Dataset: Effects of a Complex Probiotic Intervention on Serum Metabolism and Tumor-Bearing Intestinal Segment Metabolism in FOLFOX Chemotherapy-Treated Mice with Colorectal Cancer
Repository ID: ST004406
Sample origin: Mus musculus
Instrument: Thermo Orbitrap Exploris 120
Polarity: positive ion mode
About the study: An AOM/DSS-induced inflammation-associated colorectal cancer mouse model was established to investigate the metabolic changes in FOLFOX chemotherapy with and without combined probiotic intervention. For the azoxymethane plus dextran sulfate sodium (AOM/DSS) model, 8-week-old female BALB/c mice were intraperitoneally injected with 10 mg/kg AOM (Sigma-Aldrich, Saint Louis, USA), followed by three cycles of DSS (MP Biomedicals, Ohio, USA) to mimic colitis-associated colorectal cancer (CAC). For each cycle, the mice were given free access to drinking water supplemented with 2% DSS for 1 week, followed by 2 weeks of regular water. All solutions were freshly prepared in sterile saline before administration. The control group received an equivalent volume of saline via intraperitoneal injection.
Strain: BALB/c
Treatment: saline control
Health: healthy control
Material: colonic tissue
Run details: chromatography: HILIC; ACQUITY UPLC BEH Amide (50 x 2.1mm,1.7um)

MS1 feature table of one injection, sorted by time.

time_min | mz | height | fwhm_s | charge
1.79 | 1001.691 | 2.1e6 | 4 | 1
1.79 | 104.851 | 1.0e6 | 5 | -
1.79 | 831.693 | 8.7e5 | 8 | 1
1.79 | 500.311 | 6.5e5 | 8 | -
1.79 | 104.962 | 4.9e5 | 4 | -
1.79 | 542.326 | 4.8e5 | 5 | -
1.79 | 960.621 | 4.5e5 | 3 | -
1.79 | 120.211 | 4.5e5 | 3 | -
1.79 | 120.337 | 3.6e5 | 3 | -
1.79 | 105.075 | 3.1e5 | 4 | -
1.79 | 139.988 | 2.7e5 | 24 | -
1.80 | 941.634 | 3.0e6 | 5 | 1
1.80 | 502.292 | 3.0e6 | 5 | 1
1.80 | 975.676 | 2.9e6 | 5 | 1
1.80 | 538.396 | 2.4e6 | 6 | -
1.80 | 707.436 | 1.5e6 | 3 | -
1.80 | 476.312 | 1.4e6 | 7 | -
1.80 | 120.087 | 1.3e6 | 5 | -
1.80 | 558.321 | 1.0e6 | 5 | -
1.80 | 537.402 | 9.2e5 | 3 | -
1.80 | 999.675 | 8.5e5 | 3 | 1
1.80 | 101.960 | 7.7e5 | 3 | -
1.80 | 103.069 | 7.5e5 | 5 | -
1.80 | 116.079 | 7.2e5 | 5 | -
1.80 | 446.306 | 7.0e5 | 6 | -
1.80 | 118.056 | 7.0e5 | 4 | -
1.80 | 829.677 | 6.4e5 | 6 | -
1.80 | 989.598 | 5.0e5 | 3 | -
1.80 | 120.084 | 4.8e5 | 4 | -
1.80 | 103.181 | 3.5e5 | 4 | -
1.80 | 155.013 | 3.4e5 | 7 | -
1.81 | 580.435 | 1.7e6 | 3 | -
1.81 | 913.601 | 1.1e6 | 3 | -
1.81 | 114.649 | 4.5e5 | 4 | -
1.81 | 116.077 | 3.9e5 | 6 | -
1.81 | 963.585 | 3.4e5 | 4 | -
1.82 | 578.417 | 2.5e6 | 5 | 1
1.82 | 100.179 | 1.6e6 | 5 | -
1.82 | 249.126 | 1.3e6 | 4 | -
1.82 | 112.050 | 1.3e6 | 9 | -
1.82 | 923.584 | 8.8e5 | 5 | -
1.82 | 109.575 | 7.9e5 | 4 | -
1.82 | 100.290 | 7.6e5 | 4 | -
1.82 | 142.026 | 3.7e5 | 7 | -
1.83 | 495.326 | 2.9e6 | 5 | -
1.83 | 420.287 | 1.2e6 | 5 | -
1.83 | 500.254 | 1.0e6 | 5 | -
1.83 | 484.279 | 9.5e5 | 6 | -
1.83 | 492.307 | 7.7e5 | 4 | -
1.83 | 606.483 | 7.3e5 | 5 | -
1.83 | 576.402 | 5.3e5 | 4 | -
1.83 | 155.009 | 4.5e5 | 6 | -
1.84 | 572.371 | 3.3e6 | 4 | -
1.84 | 552.400 | 2.6e6 | 4 | 1
1.84 | 897.570 | 1.8e6 | 3 | 1
1.84 | 934.632 | 1.8e6 | 7 | 1
1.84 | 97.400 | 1.7e6 | 3 | -
1.84 | 887.588 | 1.6e6 | 4 | 1
1.84 | 987.674 | 1.5e6 | 5 | 1
1.84 | 745.583 | 1.5e6 | 5 | -
1.84 | 474.295 | 1.4e6 | 6 | -
1.84 | 266.284 | 9.7e5 | 4 | -
1.84 | 985.656 | 8.1e5 | 3 | -
1.84 | 395.256 | 6.8e5 | 3 | -
1.84 | 747.598 | 5.5e5 | 3 | -
1.84 | 813.546 | 5.2e5 | 5 | 1
1.84 | 913.541 | 5.1e5 | 3 | -
1.84 | 837.547 | 4.1e5 | 4 | 1
1.84 | 364.262 | 4.0e5 | 3 | -
1.84 | 163.050 | 3.0e5 | 4 | -
1.85 | 873.571 | 3.3e6 | 3 | 1
1.85 | 959.642 | 2.0e6 | 5 | 1
1.85 | 588.439 | 1.2e6 | 4 | -
1.85 | 492.368 | 1.1e6 | 4 | 1
1.85 | 520.287 | 9.1e5 | 3 | -
1.85 | 490.268 | 7.4e5 | 5 | -
1.85 | 983.642 | 6.8e5 | 4 | -
1.85 | 760.585 | 5.4e5 | 5 | -
1.85 | 79.953 | 4.7e5 | 3 | -
1.85 | 810.600 | 4.5e5 | 5 | -
1.85 | 158.012 | 3.9e5 | 3 | -
1.85 | 140.118 | 2.9e5 | 3 | -
1.85 | 89.034 | 2.6e5 | 4 | -
1.87 | 536.371 | 2.2e6 | 4 | 1
1.87 | 1047.733 | 1.7e6 | 3 | 1
1.87 | 576.438 | 1.5e6 | 4 | 1
1.87 | 582.423 | 1.4e6 | 4 | -
1.87 | 947.643 | 1.2e6 | 2 | -
1.87 | 790.559 | 1.1e6 | 6 | 1
1.87 | 446.263 | 1.1e6 | 3 | -
1.87 | 586.422 | 9.1e5 | 3 | -
1.87 | 478.294 | 8.5e5 | 3 | -
1.87 | 462.239 | 6.9e5 | 3 | -
1.87 | 458.264 | 5.6e5 | 3 | -
1.87 | 80.177 | 5.5e5 | 3 | -
1.87 | 788.542 | 5.2e5 | 3 | -
1.87 | 981.625 | 5.2e5 | 5 | -
1.87 | 782.568 | 4.4e5 | 4 | -
1.87 | 131.094 | 3.8e5 | 3 | -
1.87 | 122.081 | 3.4e5 | 5 | -
1.87 | 159.113 | 2.6e5 | 4 | -
1.88 | 165.051 | 3.3e6 | 4 | -
1.88 | 933.628 | 3.0e6 | 7 | -
1.88 | 353.232 | 3.0e6 | 5 | 1
1.88 | 470.384 | 2.8e6 | 4 | 1
1.88 | 847.557 | 1.9e6 | 3 | 1
1.88 | 140.002 | 1.5e6 | 5 | -
1.88 | 158.165 | 1.0e6 | 5 | -
1.88 | 812.544 | 8.5e5 | 5 | -
1.88 | 552.438 | 7.5e5 | 4 | -
1.88 | 836.541 | 6.6e5 | 7 | -
1.88 | 496.399 | 6.3e5 | 5 | -
1.88 | 409.199 | 6.1e5 | 3 | -
1.88 | 472.400 | 5.8e5 | 3 | -
1.88 | 116.107 | 5.5e5 | 6 | -
1.88 | 167.048 | 5.5e5 | 3 | -
1.88 | 227.139 | 4.9e5 | 4 | -
1.88 | 118.086 | 2.8e5 | 4 | -
1.88 | 124.085 | 2.7e5 | 5 | -
1.89 | 678.346 | 3.1e6 | 3 | -
1.89 | 692.363 | 1.8e6 | 3 | -
1.89 | 138.043 | 1.7e6 | 5 | -
1.89 | 466.350 | 1.7e6 | 4 | 1
1.89 | 550.422 | 1.5e6 | 4 | 1
1.89 | 1019.701 | 1.4e6 | 3 | 1
1.89 | 728.360 | 1.4e6 | 3 | -
1.89 | 468.367 | 1.4e6 | 3 | 1
1.89 | 558.390 | 1.3e6 | 3 | -
1.89 | 560.406 | 1.3e6 | 4 | -
1.89 | 560.310 | 1.2e6 | 4 | -
1.89 | 919.611 | 1.1e6 | 3 | -
1.89 | 556.374 | 1.1e6 | 5 | -
1.89 | 314.145 | 1.0e6 | 3 | -
1.89 | 342.176 | 9.9e5 | 3 | -
1.89 | 314.232 | 8.7e5 | 3 | -
1.89 | 327.141 | 8.3e5 | 3 | -
1.89 | 78.487 | 7.4e5 | 3 | -
1.89 | 380.131 | 7.2e5 | 7 | -
1.89 | 905.595 | 4.8e5 | 3 | -
1.89 | 118.032 | 3.8e5 | 6 | -
1.89 | 99.091 | 2.5e5 | 5 | -
1.90 | 1031.738 | 2.0e6 | 3 | -
1.90 | 237.123 | 1.0e6 | 3 | -
1.90 | 332.096 | 8.9e5 | 4 | -
1.90 | 130.159 | 3.9e5 | 30 | -
1.91 | 504.307 | 1.1e6 | 4 | -
1.91 | 293.078 | 1.0e6 | 4 | -
1.91 | 586.355 | 1.0e6 | 2 | -
1.91 | 170.117 | 6.2e5 | 7 | -
1.91 | 295.165 | 4.5e5 | 5 | -
1.91 | 294.070 | 3.2e5 | 3 | -
1.92 | 520.376 | 2.7e6 | 4 | 1
1.92 | 991.668 | 2.5e6 | 3 | 1
1.92 | 971.682 | 1.5e6 | 6 | -
1.93 | 127.095 | 1.8e6 | 4 | -
1.93 | 112.861 | 1.7e6 | 3 | -
1.93 | 566.425 | 1.5e6 | 5 | -
1.93 | 798.439 | 1.4e6 | 3 | -
1.93 | 127.219 | 1.2e6 | 2 | -
1.93 | 519.363 | 7.5e5 | 3 | -
1.93 | 520.278 | 6.7e5 | 3 | -
1.94 | 440.335 | 2.4e6 | 4 | 1
1.94 | 217.154 | 2.2e6 | 3 | -
1.94 | 1001.729 | 1.6e6 | 3 | -
1.94 | 478.291 | 1.2e6 | 3 | -
1.94 | 109.970 | 1.1e6 | 3 | -
1.94 | 123.777 | 9.3e5 | 3 | -
1.94 | 285.082 | 8.7e5 | 4 | -
1.94 | 518.358 | 8.3e5 | 7 | -
1.94 | 267.133 | 6.5e5 | 3 | -
1.94 | 110.081 | 5.2e5 | 5 | -
1.95 | 528.342 | 3.1e6 | 3 | -
1.95 | 544.317 | 2.2e6 | 3 | -
1.95 | 736.425 | 1.6e6 | 4 | -
1.95 | 516.339 | 1.4e6 | 4 | -
1.95 | 972.684 | 8.6e5 | 5 | -
1.95 | 153.040 | 7.6e5 | 4 | -
1.95 | 377.145 | 7.2e5 | 3 | -
1.95 | 188.128 | 6.5e5 | 6 | -
1.96 | 414.320 | 3.1e6 | 3 | -
1.96 | 120.591 | 1.5e6 | 4 | -
1.96 | 540.412 | 1.3e6 | 3 | -
1.96 | 493.345 | 1.1e6 | 3 | -
1.96 | 969.661 | 8.9e5 | 3 | -
1.96 | 186.221 | 3.4e5 | 5 | -
1.98 | 560.338 | 9.2e5 | 3 | -
1.98 | 485.328 | 3.7e5 | 4 | -
1.98 | 120.087 | 3.7e5 | 3 | -
1.98 | 71.073 | 2.5e5 | 3 | -
1.99 | 919.653 | 2.4e6 | 5 | 1
1.99 | 935.684 | 2.3e6 | 2 | 1
1.99 | 452.277 | 1.8e6 | 3 | -
1.99 | 448.317 | 1.6e6 | 5 | -
1.99 | 412.304 | 1.2e6 | 3 | -
1.99 | 929.634 | 1.1e6 | 3 | 1
1.99 | 288.217 | 8.1e5 | 3 | -
1.99 | 960.684 | 7.7e5 | 3 | -
1.99 | 216.063 | 7.0e5 | 4 | -
1.99 | 199.999 | 4.4e5 | 7 | -
1.99 | 402.321 | 4.2e5 | 3 | -
2.00 | 921.667 | 2.8e6 | 3 | 1
2.00 | 538.386 | 2.3e6 | 3 | -
2.00 | 903.619 | 1.5e6 | 5 | 1
2.00 | 486.294 | 5.3e5 | 4 | -
2.00 | 917.635 | 4.9e5 | 3 | -
2.01 | 708.393 | 3.2e6 | 3 | 1
2.01 | 893.635 | 3.0e6 | 3 | -
2.01 | 422.303 | 1.9e6 | 3 | 1
2.01 | 554.417 | 1.6e6 | 3 | 1
2.01 | 462.333 | 1.3e6 | 3 | -
2.01 | 474.297 | 1.1e6 | 3 | -
2.01 | 877.604 | 9.8e5 | 3 | -
2.01 | 397.270 | 7.3e5 | 3 | -
2.01 | 730.375 | 4.8e5 | 3 | -
2.01 | 294.071 | 3.3e5 | 6 | -
2.01 | 264.108 | 3.2e5 | 7 | -
2.01 | 158.012 | 3.1e5 | 7 | -
2.01 | 758.569 | 2.0e5 | 3 | -
2.02 | 386.290 | 2.2e6 | 4 | 1
2.02 | 198.062 | 1.2e6 | 3 | -
2.02 | 552.401 | 1.0e6 | 3 | -
2.02 | 532.309 | 6.8e5 | 6 | -
2.02 | 538.350 | 6.4e5 | 2 | -
2.02 | 484.277 | 4.8e5 | 3 | -
2.02 | 500.252 | 4.8e5 | 3 | -
2.02 | 672.408 | 4.1e5 | 7 | 2
2.02 | 536.336 | 4.0e5 | 3 | -
2.02 | 174.098 | 2.6e5 | 4 | -
2.02 | 810.601 | 2.4e5 | 3 | -
2.02 | 208.118 | 2.2e5 | 3 | -
2.02 | 289.150 | 2.0e5 | 3 | -
2.02 | 357.117 | 1.8e5 | 3 | -
2.03 | 240.102 | 3.4e6 | 5 | 1
2.03 | 510.356 | 1.9e6 | 5 | 1
2.03 | 384.275 | 1.8e6 | 3 | 1
2.03 | 181.028 | 1.6e6 | 8 | -
2.03 | 127.098 | 8.2e5 | 4 | -
2.03 | 534.319 | 6.8e5 | 3 | -
2.03 | 314.146 | 5.8e5 | 7 | -
2.03 | 448.281 | 5.8e5 | 3 | -
2.03 | 142.035 | 4.1e5 | 6 | -
2.03 | 286.201 | 4.1e5 | 6 | -
2.03 | 335.222 | 3.2e5 | 7 | -
2.03 | 464.255 | 3.2e5 | 3 | -
2.03 | 576.129 | 2.8e5 | 4 | -
2.03 | 374.229 | 2.6e5 | 2 | -
2.03 | 317.211 | 2.1e5 | 7 | -
2.03 | 104.992 | 2.0e5 | 5 | -
2.04 | 526.387 | 3.3e6 | 3 | 1
2.04 | 186.112 | 1.3e6 | 5 | -
2.04 | 332.218 | 7.3e5 | 5 | -
2.04 | 536.372 | 5.6e5 | 5 | -
2.04 | 548.369 | 5.4e5 | 3 | -
2.04 | 172.083 | 3.8e5 | 5 | -
2.04 | 196.080 | 3.3e5 | 3 | -
2.04 | 532.338 | 2.9e5 | 3 | -
2.04 | 258.109 | 2.8e5 | 4 | -
2.04 | 327.141 | 2.7e5 | 3 | -
2.04 | 174.102 | 2.5e5 | 7 | -
2.04 | 404.143 | 2.2e5 | 7 | -
2.04 | 382.147 | 1.9e5 | 4 | -
2.05 | 434.264 | 7.1e5 | 3 | -
2.05 | 534.353 | 4.0e5 | 3 | -
2.05 | 450.238 | 3.9e5 | 3 | -
2.05 | 544.338 | 2.5e5 | 5 | -
2.06 | 83.060 | 2.4e6 | 31 | -
2.06 | 540.366 | 8.2e5 | 3 | -
2.06 | 128.143 | 7.1e5 | 23 | -
2.06 | 107.049 | 5.4e5 | 19 | -
2.06 | 87.055 | 3.2e5 | 21 | -
2.06 | 392.022 | 2.8e5 | 7 | -
2.06 | 510.319 | 2.3e5 | 4 | -
2.06 | 376.047 | 2.3e5 | 8 | -
2.06 | 164.082 | 2.2e5 | 25 | -
2.06 | 168.065 | 2.0e5 | 19 | -
2.06 | 345.177 | 2.0e5 | 5 | -
2.06 | 170.092 | 1.8e5 | 17 | -
2.07 | 344.243 | 2.4e6 | 3 | 1
2.07 | 288.192 | 2.0e6 | 3 | 1
2.07 | 274.274 | 6.8e5 | 30 | -
2.07 | 273.048 | 6.5e5 | 4 | 1
2.07 | 118.032 | 4.9e5 | 12 | -
2.07 | 257.074 | 4.2e5 | 4 | -
2.07 | 70.029 | 4.2e5 | 15 | -
2.07 | 162.066 | 3.6e5 | 16 | -
2.07 | 326.148 | 3.2e5 | 3 | -
2.07 | 310.174 | 2.9e5 | 3 | -
2.07 | 181.133 | 2.2e5 | 24 | -
2.07 | 716.435 | 2.2e5 | 10 | 2
2.09 | 274.201 | 2.1e6 | 3 | 1
2.09 | 108.055 | 1.8e6 | 15 | 1
2.09 | 160.133 | 1.8e6 | 4 | 1
2.09 | 426.322 | 1.3e6 | 5 | 1
2.09 | 174.039 | 7.6e5 | 3 | -
2.09 | 393.225 | 6.5e5 | 7 | -
2.09 | 88.087 | 4.2e5 | 6 | -
2.09 | 126.102 | 2.9e5 | 29 | -
2.09 | 409.199 | 2.8e5 | 6 | -
2.09 | 110.071 | 2.8e5 | 31 | -
2.09 | 146.092 | 2.5e5 | 4 | -
2.09 | 341.244 | 2.1e5 | 4 | -
2.09 | 171.055 | 1.8e5 | 11 | -
2.10 | 360.275 | 3.0e6 | 3 | 1
2.10 | 358.259 | 1.7e6 | 3 | 1
2.10 | 281.150 | 1.6e6 | 3 | 1
2.10 | 293.059 | 1.3e6 | 3 | 1
2.10 | 316.309 | 9.9e5 | 3 | 2
2.10 | 298.114 | 7.5e5 | 4 | -
2.10 | 190.012 | 7.1e5 | 3 | -
2.10 | 230.139 | 6.2e5 | 14 | -
2.10 | 349.097 | 6.2e5 | 3 | -
2.10 | 512.336 | 5.0e5 | 5 | 1
2.10 | 494.325 | 4.8e5 | 4 | -
2.10 | 88.051 | 4.6e5 | 19 | -
2.10 | 342.238 | 4.5e5 | 8 | -
2.10 | 166.072 | 4.4e5 | 3 | -
2.10 | 331.015 | 3.2e5 | 3 | -
2.10 | 97.040 | 3.1e5 | 17 | -
2.10 | 336.071 | 2.6e5 | 3 | -
2.10 | 315.041 | 2.5e5 | 3 | -
2.10 | 320.097 | 2.5e5 | 3 | -
2.10 | 316.042 | 2.2e5 | 15 | -
2.10 | 113.071 | 2.1e5 | 22 | -
2.10 | 81.045 | 2.1e5 | 31 | -
2.10 | 259.116 | 1.9e5 | 4 | -
2.11 | 267.134 | 2.6e6 | 3 | 1
2.11 | 148.039 | 4.8e5 | 18 | -
2.11 | 88.076 | 3.2e5 | 21 | -
2.11 | 554.382 | 2.8e5 | 3 | -
2.12 | 268.104 | 1.9e5 | 29 | -
2.12 | 362.207 | 1.8e5 | 4 | -
2.13 | 123.941 | 4.1e5 | 24 | -
2.14 | 194.154 | 8.2e5 | 3 | -
2.14 | 291.097 | 6.4e5 | 5 | 1
2.14 | 113.046 | 4.2e5 | 25 | -
2.14 | 129.066 | 3.1e5 | 27 | -
2.14 | 139.915 | 3.0e5 | 24 | -
2.14 | 272.186 | 2.6e5 | 6 | -
2.14 | 191.081 | 2.2e5 | 19 | -
2.16 | 163.050 | 1.2e6 | 27 | 1
2.16 | 152.071 | 7.8e5 | 5 | -
2.16 | 379.296 | 4.8e5 | 3 | -
2.16 | 340.137 | 2.7e5 | 4 | -
2.16 | 125.071 | 2.5e5 | 29 | -
2.16 | 74.060 | 2.1e5 | 31 | -
2.16 | 345.144 | 2.1e5 | 3 | -
2.17 | 233.149 | 1.7e6 | 3 | 1
2.17 | 200.128 | 6.5e5 | 14 | 1
2.17 | 258.054 | 3.0e5 | 10 | -
2.17 | 316.212 | 2.5e5 | 3 | -
2.17 | 245.113 | 2.5e5 | 7 | -
2.18 | 526.387 | 1.2e6 | 3 | 1
2.18 | 538.387 | 6.2e5 | 3 | -
2.18 | 237.123 | 5.2e5 | 4 | -
2.18 | 330.228 | 3.9e5 | 3 | -
2.18 | 329.182 | 3.1e5 | 10 | -
2.18 | 120.081 | 2.5e5 | 7 | -
2.18 | 436.283 | 1.9e5 | 3 | -
2.19 | 524.371 | 3.5e6 | 3 | 1
2.19 | 355.136 | 2.1e6 | 5 | 1
2.19 | 253.118 | 1.3e6 | 4 | 1
2.19 | 512.174 | 9.4e5 | 4 | 1
2.19 | 97.076 | 6.0e5 | 30 | -
2.19 | 584.429 | 4.6e5 | 3 | -
2.19 | 277.155 | 3.7e5 | 5 | -
2.19 | 367.026 | 2.9e5 | 4 | -
2.19 | 357.152 | 2.8e5 | 5 | -
2.19 | 351.052 | 2.8e5 | 4 | -
2.19 | 228.027 | 2.4e5 | 3 | -
2.19 | 509.160 | 2.4e5 | 3 | -
2.20 | 582.413 | 1.2e6 | 3 | 1
2.20 | 512.371 | 8.7e5 | 3 | -
2.20 | 165.066 | 8.3e5 | 29 | -
2.20 | 150.077 | 5.9e5 | 5 | -
2.20 | 144.065 | 4.5e5 | 6 | -
2.20 | 202.097 | 4.3e5 | 3 | -
2.20 | 196.144 | 3.2e5 | 12 | -
2.20 | 185.071 | 2.7e5 | 3 | -
2.20 | 101.107 | 2.5e5 | 20 | -
2.20 | 318.202 | 1.9e5 | 6 | -
2.21 | 510.356 | 8.7e5 | 3 | -
2.21 | 190.144 | 8.4e5 | 3 | -
2.21 | 144.138 | 5.7e5 | 25 | -
2.21 | 180.102 | 3.5e5 | 12 | -
2.21 | 141.138 | 3.2e5 | 20 | -
2.21 | 149.071 | 3.2e5 | 28 | -
2.21 | 155.118 | 2.9e5 | 28 | -
2.22 | 556.398 | 1.7e6 | 3 | 1
2.22 | 263.139 | 1.5e6 | 5 | 1
2.22 | 122.081 | 8.5e5 | 31 | -
2.22 | 176.139 | 6.6e5 | 22 | -
2.22 | 520.338 | 3.3e5 | 3 | -
2.22 | 173.140 | 2.8e5 | 15 | -
2.22 | 179.118 | 2.3e5 | 33 | -
2.24 | 88.087 | 1.8e6 | 3 | -
2.24 | 102.066 | 1.6e6 | 10 | -
2.24 | 496.340 | 7.3e5 | 4 | 1
2.24 | 141.113 | 6.3e5 | 18 | -
2.24 | 346.259 | 5.1e5 | 4 | -
2.24 | 484.340 | 4.2e5 | 4 | 1
